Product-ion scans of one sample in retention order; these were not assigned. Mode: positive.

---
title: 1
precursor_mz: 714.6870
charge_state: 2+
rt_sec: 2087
peak_mz: [105.0697,122.0963,131.0840,354.9170,384.3264,385.3312,386.3412,403.3702,414.3699,415.3752]
rel: [50,6,3,3,10,6,100,14,7,12]

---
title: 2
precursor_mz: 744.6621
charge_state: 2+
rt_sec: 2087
peak_mz: [60.0809,105.0697,117.0699,131.0856,355.2979,382.3098,384.3251,386.3410,401.3523,403.3684]
rel: [16,65,15,19,17,13,100,93,48,24]

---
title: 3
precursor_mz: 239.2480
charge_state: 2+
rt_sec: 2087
peak_mz: [89.0596,104.7867,116.9679,133.0860,148.8682,157.1700,180.3579,185.6036,239.2478,246.4306]
rel: [4,1,2,1,1,10,1,1,100,1]

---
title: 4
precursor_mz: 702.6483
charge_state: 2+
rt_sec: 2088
peak_mz: [105.0698,117.0696,131.0854,355.2973,356.3032,358.3103,384.3254,385.3289,401.3516,402.3551]
rel: [43,20,25,13,14,23,92,100,38,46]

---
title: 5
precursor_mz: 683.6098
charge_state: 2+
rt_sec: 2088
peak_mz: [100.1119,101.1153,105.0698,365.3601,381.3831,382.3866,383.3895,384.3255,401.3517,647.6350]
rel: [64,22,24,25,45,100,69,73,23,99]

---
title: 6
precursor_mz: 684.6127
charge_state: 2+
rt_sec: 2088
peak_mz: [100.1120,105.0699,117.0698,131.0853,382.3860,383.3899,384.3253,384.3918,385.3286,648.6418]
rel: [54,55,30,32,58,61,81,38,100,59]

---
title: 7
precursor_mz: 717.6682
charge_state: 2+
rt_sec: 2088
peak_mz: [105.0696,117.0696,131.0853,372.3244,382.3109,384.3254,387.3467,399.3341,401.3494,417.3456]
rel: [100,24,23,30,23,84,40,22,31,26]

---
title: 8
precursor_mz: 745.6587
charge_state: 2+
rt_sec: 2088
peak_mz: [105.0698,122.0965,131.0855,384.3258,385.3270,386.3398,387.3433,401.3542,402.3540,404.3722]
rel: [59,16,16,100,36,38,54,58,26,15]

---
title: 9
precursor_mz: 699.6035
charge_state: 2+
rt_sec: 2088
peak_mz: [105.0697,117.0701,131.0853,355.2996,382.3102,384.3264,399.3356,400.3151,401.3510,417.3487]
rel: [74,23,29,24,42,100,30,15,47,34]

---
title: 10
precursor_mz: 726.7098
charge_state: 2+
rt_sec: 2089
peak_mz: [83.8926,100.1119,117.1382,151.7470,239.1681,364.3577,381.3832,436.5093,438.9211,645.6273]
rel: [4,46,6,6,5,21,100,4,5,67]

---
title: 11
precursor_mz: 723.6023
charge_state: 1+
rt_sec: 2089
peak_mz: [57.0698,59.0493,60.0295,418.1355,689.5074,723.5999]
rel: [1,2,1,2,2,100]

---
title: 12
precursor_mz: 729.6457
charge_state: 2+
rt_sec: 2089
peak_mz: [105.0696,117.0697,131.0853,145.1014,384.3257,385.3300,386.3402,401.3520,412.3558,429.3828]
rel: [45,21,32,17,100,37,20,41,58,19]

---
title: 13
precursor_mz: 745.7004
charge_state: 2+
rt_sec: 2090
peak_mz: [60.0809,105.0699,117.0694,131.0853,384.3254,385.3286,386.3401,387.3449,401.3550,402.3543]
rel: [13,44,15,22,100,42,26,29,53,21]

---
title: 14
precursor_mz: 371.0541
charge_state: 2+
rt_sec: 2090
peak_mz: [71.0856,101.0597,111.0442,116.9679,129.0547,147.0650,195.0359,310.9959,325.3273,329.0063]
rel: [5,13,8,49,22,10,100,6,5,5]

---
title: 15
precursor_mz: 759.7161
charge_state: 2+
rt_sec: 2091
peak_mz: [59.0606,74.0964,105.0698,117.0697,384.3256,385.3276,401.3524,414.3718,415.3731,451.4585]
rel: [100,69,30,12,19,36,16,19,27,12]

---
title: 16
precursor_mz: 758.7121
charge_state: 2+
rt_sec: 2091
peak_mz: [74.0964,91.9911,105.0698,131.0850,329.7521,384.3261,386.3380,401.3513,414.3716,431.3971]
rel: [100,7,36,8,7,63,14,28,73,10]

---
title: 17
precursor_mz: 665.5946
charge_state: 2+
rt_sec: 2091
peak_mz: [83.0853,100.1120,105.0700,117.1384,364.3563,366.3720,381.3834,383.3991,384.3258,647.6442]
rel: [6,90,4,18,22,23,100,92,6,66]

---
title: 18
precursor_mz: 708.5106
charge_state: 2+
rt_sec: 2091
peak_mz: [60.9027,131.5059,211.9247,312.5181,383.1374,439.2017,443.4745,495.2657,551.3286,607.3853]
rel: [8,10,10,11,11,27,10,100,47,32]

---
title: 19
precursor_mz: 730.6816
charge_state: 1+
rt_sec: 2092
peak_mz: [74.9716,79.9267,115.9767,127.0480,193.2462,321.3568,350.9759,598.3328]
rel: [76,88,77,77,80,78,100,80]

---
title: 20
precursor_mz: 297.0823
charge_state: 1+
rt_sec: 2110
peak_mz: [95.0857,97.0834,124.0347,281.0507,283.0303,295.0229]
rel: [24,19,19,65,100,24]

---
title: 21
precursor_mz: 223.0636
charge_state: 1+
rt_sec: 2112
peak_mz: [89.7127,99.2768,117.6649,120.7617,121.1480,207.0321,223.0633]
rel: [22,23,20,21,19,23,100]

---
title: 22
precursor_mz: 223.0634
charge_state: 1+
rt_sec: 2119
peak_mz: [88.9675,207.0325,214.8179,223.0615]
rel: [15,17,16,100]

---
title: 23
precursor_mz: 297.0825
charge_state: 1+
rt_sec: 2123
peak_mz: [73.0468,91.0573,133.1009,225.0431,266.9974,281.0511,283.0308]
rel: [9,13,6,9,13,46,100]

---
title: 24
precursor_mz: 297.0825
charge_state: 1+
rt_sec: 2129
peak_mz: [73.0466,91.0572,111.0164,225.0425,265.0191,266.9987,281.0504,281.7065,283.0304]
rel: [11,15,4,13,6,16,39,4,100]

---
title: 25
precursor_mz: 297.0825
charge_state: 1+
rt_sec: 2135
peak_mz: [73.0466,91.0573,225.0429,253.2314,265.0197,266.9983,269.1583,279.2318,281.0507,283.0298]
rel: [11,18,15,3,9,18,3,3,48,100]

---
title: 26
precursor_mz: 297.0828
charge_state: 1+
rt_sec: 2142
peak_mz: [73.0469,84.9875,91.0574,225.0423,227.0209,265.0198,266.9986,281.0508,282.9981,283.0301]
rel: [6,2,15,14,3,7,18,48,4,100]

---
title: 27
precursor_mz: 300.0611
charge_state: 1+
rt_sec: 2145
peak_mz: [94.8567,112.9640,126.9736,190.0806,209.0575,272.7716,286.0282]
rel: [40,45,39,42,39,41,100]

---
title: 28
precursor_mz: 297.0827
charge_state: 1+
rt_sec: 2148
peak_mz: [73.0468,91.0573,103.1134,225.0425,265.0189,266.9985,271.9292,281.0500,283.0301,285.0092]
rel: [11,16,2,14,7,16,2,43,100,3]

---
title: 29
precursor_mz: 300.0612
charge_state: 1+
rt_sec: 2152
peak_mz: [53.9051,83.8849,89.0947,132.9227,134.9694,164.9300,189.0751,273.3120,286.0288]
rel: [66,89,78,77,91,86,94,100,97]

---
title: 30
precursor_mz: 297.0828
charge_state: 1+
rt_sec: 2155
peak_mz: [68.0723,73.0467,91.0572,225.0426,227.0216,229.0007,265.0182,266.9987,281.0502,283.0302]
rel: [2,12,16,11,2,2,6,18,47,100]

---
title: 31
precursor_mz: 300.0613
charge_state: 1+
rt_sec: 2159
peak_mz: [53.0388,54.1049,54.5173,54.5562,56.1210,75.4622,102.3175,286.0272,300.0607]
rel: [29,28,28,26,35,35,41,100,51]

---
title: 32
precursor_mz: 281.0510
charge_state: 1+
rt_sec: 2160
peak_mz: [73.0467,83.0855,91.0574,137.0820,161.0825,179.0931,221.1397,265.0201,266.9983,281.0511]
rel: [18,9,19,38,20,58,100,11,41,77]

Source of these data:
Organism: Homo sapiens
MS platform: Thermo Q Exactive Orbitrap
Preparation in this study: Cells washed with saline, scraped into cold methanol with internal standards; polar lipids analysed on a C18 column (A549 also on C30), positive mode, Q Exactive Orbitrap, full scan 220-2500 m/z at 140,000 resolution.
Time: 24 hours
Material: lung cancer cells
Strain: A549
Genotype: wild type
Method: reversed phase C30, positive mode
Dataset: Compare lipid homeostasis in two distinct non-small cell lung cancer cell lines
Repository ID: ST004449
